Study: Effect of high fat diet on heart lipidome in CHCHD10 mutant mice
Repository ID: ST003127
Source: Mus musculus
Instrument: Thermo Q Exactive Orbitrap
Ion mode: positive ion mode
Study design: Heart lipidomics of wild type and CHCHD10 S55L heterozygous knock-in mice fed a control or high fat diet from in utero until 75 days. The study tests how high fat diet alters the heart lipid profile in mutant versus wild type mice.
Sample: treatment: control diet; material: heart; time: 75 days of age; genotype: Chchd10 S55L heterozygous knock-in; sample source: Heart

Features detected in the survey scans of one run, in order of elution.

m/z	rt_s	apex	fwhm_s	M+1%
918.606	1058	3.2e6	9	72
848.613	1058	1.7e6	13	-
865.576	1058	1.0e6	9	-
752.661	1058	6.8e5	6	-
803.624	1059	7.0e5	9	-
849.647	1060	3.1e6	11	63
886.629	1060	2.9e6	18	-
526.292	1060	1.6e6	15	-
781.591	1060	8.9e5	6	-
429.372	1060	7.7e5	13	-
700.528	1060	6.6e5	10	-
494.566	1060	4.7e5	7	-
786.483	1061	2.4e6	13	48
730.521	1061	1.1e6	5	-
749.439	1061	1.1e6	8	-
762.546	1061	2.9e5	8	-
804.551	1062	3.4e6	13	55
385.273	1062	2.3e6	11	-
747.600	1062	1.9e6	11	-
864.571	1062	1.9e6	13	-
808.643	1062	1.2e6	9	-
748.471	1063	3.2e6	10	67
508.282	1063	2.5e6	11	-
518.492	1063	2.3e6	10	41
364.260	1063	1.4e6	13	-
654.552	1063	1.4e6	10	-
887.632	1065	1.6e6	18	-
774.482	1065	1.6e6	8	-
536.503	1065	1.4e6	10	44
843.657	1065	1.3e6	11	-
780.491	1065	1.2e6	10	66
841.567	1066	3.2e6	13	28
807.636	1066	2.8e6	8	-
829.640	1066	7.3e5	10	-
805.643	1066	6.7e5	8	-
531.407	1067	2.2e6	26	-
875.660	1067	1.4e6	8	67
633.522	1068	2.6e6	10	42
860.543	1068	2.1e6	13	64
780.633	1068	1.2e6	7	-
